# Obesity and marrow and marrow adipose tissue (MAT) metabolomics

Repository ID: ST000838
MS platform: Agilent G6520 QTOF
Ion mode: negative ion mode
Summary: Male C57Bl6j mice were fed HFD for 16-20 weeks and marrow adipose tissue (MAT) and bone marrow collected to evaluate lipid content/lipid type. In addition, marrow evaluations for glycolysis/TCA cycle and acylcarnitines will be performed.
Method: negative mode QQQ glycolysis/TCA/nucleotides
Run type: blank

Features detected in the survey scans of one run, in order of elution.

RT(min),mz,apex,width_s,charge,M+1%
28.35,504.300,7.4e2,13,-,-
28.35,259.925,5.2e2,21,-,-
28.35,434.299,4.3e2,9,-,-
28.37,635.352,7.2e2,14,-,-
28.37,491.272,6.0e2,22,-,-
28.37,418.230,5.9e2,38,-,-
28.37,309.102,4.9e2,46,-,-
28.37,388.133,4.5e2,28,-,-
28.37,519.284,3.6e2,7,-,-
28.38,486.253,6.4e2,69,-,-
28.38,474.253,5.0e2,8,-,-
28.38,289.100,4.2e2,5,-,-
28.38,275.109,3.9e2,7,-,-
28.40,517.280,8.2e2,103,-,-
28.40,291.098,5.6e2,5,-,-
28.40,663.338,5.3e2,8,-,-
28.40,297.155,5.3e2,11,-,-
28.40,248.044,4.6e2,33,-,-
28.40,664.332,4.1e2,17,-,-
28.42,367.886,4.9e2,14,-,-
28.42,697.345,4.3e2,6,-,-
28.42,332.918,3.6e2,15,-,-
28.43,529.291,8.0e2,54,-,-
28.43,474.844,7.2e2,97,-,-
28.43,637.337,5.2e2,18,-,-
28.43,544.298,3.2e2,9,-,-
28.43,490.799,3.2e2,11,-,-
28.45,419.211,5.9e2,17,-,-
28.45,531.305,5.0e2,7,-,-
28.45,440.876,4.8e2,17,-,-
28.47,177.043,4.0e2,6,-,-
28.47,208.071,3.7e2,10,-,-
28.48,176.046,8.1e2,115,-,-
28.48,257.925,7.5e2,9,-,-
28.48,505.276,7.0e2,11,-,-
28.48,274.050,5.8e2,16,-,-
28.48,727.358,4.5e2,25,-,-
28.48,485.268,4.4e2,8,-,-
28.48,272.889,3.5e2,6,-,-
28.50,407.279,5.9e2,8,-,-
28.50,517.275,5.5e2,8,-,-
28.50,347.086,4.7e2,20,-,-
28.52,276.932,5.7e2,46,-,-
28.52,306.076,4.6e2,15,-,-
28.52,664.344,4.1e2,7,-,-
28.52,317.088,3.7e2,8,-,-
28.52,605.346,3.4e2,10,-,-
28.53,136.892,5.0e2,27,-,-
28.55,227.202,7.0e2,55,-,-
28.55,241.217,5.7e2,5,-,-
28.55,430.978,5.0e2,10,-,-
28.55,430.839,4.5e2,12,-,-
28.57,663.349,5.5e2,6,-,-
28.60,164.837,6.0e2,43,-,-
28.60,282.252,4.6e2,14,-,-
28.60,673.344,4.1e2,20,-,-
28.62,473.269,6.9e2,45,-,-
28.62,472.249,5.9e2,7,-,-
28.62,328.957,4.1e2,5,-,-
28.63,348.874,7.0e2,15,-,-
28.63,156.946,5.5e2,21,-,-
28.63,371.868,4.9e2,17,-,-
28.63,445.246,3.2e2,10,-,-
28.65,412.831,6.5e2,12,-,-
28.65,491.274,6.3e2,11,-,-
28.65,136.935,4.9e2,27,-,-
28.65,447.271,4.9e2,22,-,-
28.67,442.867,7.9e2,64,-,-
28.67,257.928,7.3e2,37,-,-
28.67,329.094,6.2e2,65,-,-
28.67,371.873,5.9e2,32,-,-
28.67,635.358,5.8e2,45,-,-
28.67,326.021,5.6e2,26,-,-
28.67,419.221,5.5e2,10,-,-
28.67,208.071,4.6e2,15,-,-
28.67,499.274,3.7e2,12,-,-
28.70,505.282,7.7e2,14,-,-
28.70,446.243,6.1e2,22,-,-
28.70,368.888,4.5e2,10,-,-
28.70,697.353,4.5e2,9,-,-
28.70,444.868,4.4e2,19,-,-
28.70,531.310,4.4e2,21,-,-
28.70,356.995,3.9e2,13,-,-
28.72,407.282,7.3e2,23,-,-
28.72,337.902,7.0e2,8,-,-
28.72,250.981,5.6e2,30,-,-
28.72,241.216,4.1e2,7,-,-
28.72,485.270,3.2e2,7,-,-
28.73,527.282,4.3e2,9,-,-
28.73,304.062,3.8e2,10,-,-
28.73,475.288,3.3e2,9,-,-
28.75,444.245,7.8e2,11,-,-
28.75,530.311,5.9e2,9,-,-
28.75,440.877,5.6e2,7,-,-
28.75,332.919,5.1e2,5,-,-
28.75,430.835,4.9e2,21,-,-
28.75,177.039,3.3e2,8,-,-
28.77,341.035,5.7e2,13,-,-
28.77,119.029,4.4e2,5,-,-
28.77,211.934,4.1e2,11,-,-
28.78,395.868,5.4e2,10,-,-
28.78,398.863,5.2e2,17,-,-
28.78,671.339,5.0e2,20,-,-
28.78,331.098,4.7e2,14,-,-
28.80,513.298,8.1e2,16,-,-
28.80,365.888,7.2e2,13,-,-
28.80,316.065,5.7e2,26,-,-
28.80,326.026,4.4e2,10,-,-
28.81,460.237,4.4e2,15,-,-
28.83,326.021,5.3e2,18,-,-
28.83,235.925,4.0e2,27,-,-
28.85,116.072,7.1e2,10,-,-
28.86,338.900,6.1e2,12,-,-
28.86,419.214,5.2e2,6,-,-
28.86,130.086,5.2e2,9,-,-
28.86,171.139,4.7e2,7,-,-
28.86,136.891,4.4e2,9,-,-
28.88,502.262,5.6e2,18,-,-
28.88,430.971,5.0e2,17,-,-
28.88,332.915,3.4e2,10,-,-
28.90,462.267,7.4e2,10,-,-
28.90,259.926,5.2e2,8,-,-
28.91,198.958,6.7e2,13,-,-
28.91,253.020,6.6e2,6,-,-
28.91,367.892,4.2e2,14,-,-
28.93,605.344,3.5e2,11,-,-
28.96,265.148,7.2e2,56,-,-
28.96,176.045,6.6e2,18,-,-
28.96,248.045,6.4e2,11,-,-
28.96,395.874,4.5e2,15,-,-
28.96,474.253,3.5e2,8,-,-
28.98,274.054,8.3e2,37,-,-
28.98,444.864,3.7e2,17,-,-
29.00,306.075,6.0e2,10,-,-
29.00,291.094,5.1e2,17,-,-
29.00,155.948,4.9e2,5,-,-
29.01,504.295,6.7e2,10,-,-
29.01,297.153,4.8e2,37,-,-
29.01,440.870,4.8e2,19,-,-
29.01,445.238,4.6e2,24,-,-
29.01,671.336,4.5e2,67,-,-
29.01,358.159,3.5e2,9,-,-
29.01,390.250,3.3e2,8,-,-
29.03,444.243,8.1e2,10,-,-
29.03,402.998,7.5e2,83,-,-
29.03,198.955,6.7e2,67,-,-
29.03,532.316,3.7e2,9,-,-
29.05,430.978,6.2e2,18,-,-
29.05,505.282,5.0e2,10,-,-
29.05,241.219,4.6e2,16,-,-
29.05,531.302,4.4e2,18,-,-
29.05,527.281,3.9e2,7,-,-
29.06,337.901,6.1e2,12,-,-
29.06,514.284,3.4e2,12,-,-
29.08,230.987,7.0e2,21,-,-
29.08,259.925,5.0e2,29,-,-
29.08,663.348,4.8e2,19,-,-
29.08,260.922,3.3e2,7,-,-
29.10,348.878,6.4e2,65,-,-
29.10,388.137,4.4e2,6,-,-
29.10,727.364,3.6e2,23,-,-
29.11,530.316,8.1e2,27,-,-
29.11,314.910,7.4e2,9,-,-
29.11,270.901,7.1e2,20,-,-
29.11,253.219,6.1e2,22,-,-
29.11,331.093,3.6e2,10,-,-
29.13,211.933,5.7e2,8,-,-
29.13,164.837,5.6e2,58,-,-
29.13,130.993,5.3e2,68,-,-
29.13,250.981,4.7e2,12,-,-
29.15,280.985,7.6e2,11,-,-
29.15,274.051,7.5e2,7,-,-
29.15,407.281,7.0e2,40,-,-
29.16,407.286,4.8e2,12,-,-
29.16,472.245,4.7e2,17,-,-
29.20,635.366,6.0e2,10,-,-
29.20,665.328,3.7e2,7,-,-
29.21,249.976,6.9e2,25,-,-
29.21,371.870,5.5e2,26,-,-
29.21,136.937,4.9e2,21,-,-
29.21,326.021,4.4e2,12,-,-
29.21,532.315,3.4e2,9,-,-
29.23,380.977,8.2e2,22,-,-
29.23,341.034,7.0e2,21,-,-
29.23,313.910,6.2e2,27,-,-
29.23,241.217,4.1e2,12,-,-
29.23,347.088,4.1e2,6,-,-
29.25,261.059,5.7e2,38,-,-
29.25,372.870,5.2e2,12,-,-
29.25,177.040,3.3e2,6,-,-
29.26,282.253,4.1e2,17,-,-
29.26,527.283,3.4e2,7,-,-
29.28,230.988,6.1e2,17,-,-
29.28,504.292,5.4e2,24,-,-
29.28,293.179,4.8e2,32,-,-
29.28,472.252,4.4e2,6,-,-
29.28,445.242,4.2e2,12,-,-
29.28,156.944,3.8e2,10,-,-
29.30,444.243,7.9e2,75,-,-
29.30,341.028,4.5e2,10,-,-
29.30,260.921,4.4e2,11,-,-
29.30,395.868,4.2e2,16,-,-
29.30,514.293,3.6e2,6,-,-
29.30,499.278,3.6e2,12,-,-
29.31,515.281,6.9e2,9,-,-
29.31,253.019,5.0e2,9,-,-
29.31,401.200,4.6e2,7,-,-
29.31,418.224,4.0e2,8,-,-
29.31,347.092,3.4e2,10,-,-
29.33,635.359,5.6e2,77,-,-
29.33,270.898,5.1e2,8,-,-
29.33,534.811,5.0e2,48,-,-
29.33,235.923,4.7e2,8,-,-
29.33,491.265,4.5e2,17,-,-
29.33,727.363,4.1e2,22,-,-
29.33,212.928,4.1e2,18,-,-
29.35,365.888,7.7e2,10,-,-
29.35,155.947,5.7e2,11,-,-
29.35,316.065,4.2e2,19,-,-
29.36,194.906,6.6e2,8,-,-
29.36,248.042,5.6e2,13,-,-
29.36,388.132,4.7e2,10,-,-
29.36,398.867,4.7e2,26,-,-
29.36,697.350,3.5e2,32,-,-
29.38,673.339,3.9e2,6,-,-
29.40,505.275,5.7e2,16,-,-
29.40,458.228,3.4e2,6,-,-
29.40,276.049,3.3e2,17,-,-
29.41,372.864,3.8e2,8,-,-
29.45,176.047,6.5e2,37,-,-
29.45,272.889,5.7e2,9,-,-
29.45,430.836,3.9e2,5,-,-
29.46,532.311,5.5e2,11,-,-
29.46,171.138,5.3e2,33,-,-
29.46,371.866,4.5e2,8,-,-
29.46,250.979,3.3e2,5,-,-
29.48,314.907,6.8e2,15,-,-
29.48,330.981,6.6e2,9,-,-
29.48,490.281,6.1e2,31,-,-
29.49,277.144,4.2e2,8,-,-
29.51,253.220,6.1e2,17,-,-
29.53,462.266,5.9e2,18,-,-
29.53,480.971,3.5e2,10,-,-
29.54,530.316,7.0e2,20,-,-
29.54,368.885,4.3e2,6,-,-
29.56,194.909,8.2e2,40,-,-
29.58,474.844,7.2e2,51,-,-
29.58,442.869,7.0e2,94,-,-
29.58,316.065,4.6e2,17,-,-
29.58,269.250,3.5e2,10,-,-
29.58,317.093,3.5e2,7,-,-
29.58,661.369,3.4e2,13,-,-
29.59,380.977,8.1e2,84,-,-
29.59,505.283,6.0e2,28,-,-
29.59,486.254,5.7e2,13,-,-
29.61,270.903,5.2e2,5,-,-
29.61,199.806,5.1e2,48,-,-
29.61,505.274,4.4e2,9,-,-
29.63,282.255,4.1e2,7,-,-
29.63,637.337,4.1e2,6,-,-
29.63,331.100,3.8e2,6,-,-
29.66,235.923,4.7e2,19,-,-
29.66,446.239,4.7e2,20,-,-
29.66,527.285,4.3e2,23,-,-
29.68,280.985,7.7e2,27,-,-
29.68,330.982,6.7e2,10,-,-
29.68,473.267,6.1e2,17,-,-
29.68,338.897,5.8e2,12,-,-
29.68,291.088,4.6e2,7,-,-
29.68,259.923,4.2e2,22,-,-
29.68,276.047,3.6e2,9,-,-
29.69,253.018,5.5e2,27,-,-
29.69,418.230,4.8e2,23,-,-
29.69,472.242,4.6e2,8,-,-
29.69,445.237,4.6e2,6,-,-
29.69,395.872,3.7e2,8,-,-
29.71,430.975,6.1e2,69,-,-
29.71,472.255,6.1e2,16,-,-
29.71,261.059,5.0e2,26,-,-
29.71,309.103,4.4e2,14,-,-
29.71,156.946,4.2e2,10,-,-
29.71,136.937,4.1e2,15,-,-
29.71,253.025,4.0e2,10,-,-
29.73,335.902,6.1e2,6,-,-
29.73,297.152,5.4e2,19,-,-
29.73,119.031,4.9e2,16,-,-
29.73,388.134,4.8e2,19,-,-
29.73,531.308,3.8e2,6,-,-
29.73,306.076,3.7e2,28,-,-
29.73,209.064,3.7e2,13,-,-
29.74,463.271,7.8e2,32,-,-
29.74,314.906,5.9e2,16,-,-
29.74,486.262,5.8e2,7,-,-
29.74,130.995,5.5e2,22,-,-
29.74,430.837,4.1e2,7,-,-
29.76,372.867,3.9e2,12,-,-
29.76,637.346,3.8e2,6,-,-
29.76,419.212,3.8e2,7,-,-
29.76,491.268,3.4e2,12,-,-
29.78,727.358,3.4e2,15,-,-
29.79,289.909,8.3e2,19,-,-
29.79,513.295,7.6e2,40,-,-
29.79,289.098,3.4e2,8,-,-
29.81,180.990,4.7e2,30,-,-
29.81,212.929,3.9e2,18,-,-
29.81,458.227,3.4e2,19,-,-
29.83,330.923,7.7e2,33,-,-
29.83,444.240,6.4e2,11,-,-
29.83,260.921,4.7e2,13,-,-
29.84,444.869,3.8e2,22,-,-
29.86,488.276,6.4e2,8,-,-
29.88,335.903,5.7e2,14,-,-
29.89,445.232,5.4e2,7,-,-
29.89,119.035,4.2e2,9,-,-
29.89,288.067,3.6e2,21,-,-
29.91,313.908,4.6e2,9,-,-
29.91,347.089,3.7e2,8,-,-
29.93,330.980,7.2e2,7,-,-
29.94,335.907,4.4e2,7,-,-
29.96,325.184,7.4e2,5,-,-
29.96,486.254,5.7e2,75,-,-
29.96,418.230,4.5e2,4,-,-
29.96,530.304,4.5e2,11,-,-
29.96,253.216,4.1e2,7,-,-
29.98,514.291,4.9e2,8,-,-
29.99,290.908,7.0e2,44,-,-
29.99,367.887,4.5e2,76,-,-
29.99,490.286,4.3e2,6,-,-
29.99,331.104,3.4e2,9,-,-
30.01,433.295,6.2e2,40,-,-
30.01,198.954,5.9e2,8,-,-
30.01,502.263,5.7e2,34,-,-
30.03,248.046,5.9e2,25,-,-
30.04,329.093,5.1e2,25,-,-
30.04,326.020,4.5e2,16,-,-
30.04,663.347,4.4e2,20,-,-
30.04,309.106,4.3e2,9,-,-
30.04,527.279,3.6e2,8,-,-
30.06,253.021,5.9e2,20,-,-
30.06,727.359,4.4e2,10,-,-
30.06,313.910,4.2e2,5,-,-
30.06,504.292,4.0e2,8,-,-
30.09,176.045,8.3e2,22,-,-
30.09,253.221,7.5e2,13,-,-
30.09,325.188,6.6e2,11,-,-
30.09,119.030,4.8e2,8,-,-
30.11,275.106,4.6e2,10,-,-
30.11,291.099,3.4e2,9,-,-
30.12,194.906,7.7e2,25,-,-
30.12,257.929,6.3e2,11,-,-
30.12,164.837,5.3e2,33,-,-
30.12,517.286,4.2e2,11,-,-
30.12,671.340,3.5e2,8,-,-
30.12,288.067,3.4e2,14,-,-
30.14,371.868,4.6e2,33,-,-
30.14,261.058,4.1e2,24,-,-
30.16,335.906,5.4e2,18,-,-
30.17,230.989,4.9e2,24,-,-
30.17,199.803,4.5e2,11,-,-
30.19,311.170,7.9e2,38,-,-
30.19,446.237,3.7e2,12,-,-
30.21,330.978,6.6e2,12,-,-
30.21,347.090,4.1e2,16,-,-
30.21,136.893,3.7e2,16,-,-
30.22,241.219,5.3e2,19,-,-
30.22,504.292,4.6e2,8,-,-
30.22,412.826,4.5e2,29,-,-
30.22,260.922,3.6e2,7,-,-
30.22,208.073,3.4e2,10,-,-
30.24,365.889,6.5e2,44,-,-
30.24,398.863,3.6e2,7,-,-
30.26,463.266,8.0e2,25,-,-
30.26,365.894,6.9e2,31,-,-
30.26,515.279,6.8e2,9,-,-
30.26,337.901,6.2e2,18,-,-
30.26,517.275,5.1e2,10,-,-
30.26,474.839,4.3e2,7,-,-
30.26,180.991,3.9e2,10,-,-
30.26,309.100,3.8e2,5,-,-
30.27,130.992,5.7e2,9,-,-
30.27,348.876,5.2e2,34,-,-
30.27,473.262,4.9e2,24,-,-
30.27,338.897,4.3e2,35,-,-
30.27,304.064,3.9e2,9,-,-
30.29,402.999,6.6e2,45,-,-
30.29,326.025,4.7e2,10,-,-
30.29,490.281,4.0e2,10,-,-
30.29,136.937,3.7e2,23,-,-
30.29,419.208,3.3e2,7,-,-
30.31,274.054,8.0e2,42,-,-
30.31,130.087,4.8e2,14,-,-
30.31,462.270,4.8e2,20,-,-
30.31,332.914,4.0e2,15,-,-
30.32,341.033,4.7e2,22,-,-
30.32,440.874,4.4e2,32,-,-
30.34,316.061,3.6e2,10,-,-
30.36,314.909,7.4e2,13,-,-
30.36,397.868,6.9e2,8,-,-
30.36,671.334,5.0e2,9,-,-
30.36,259.922,4.1e2,14,-,-
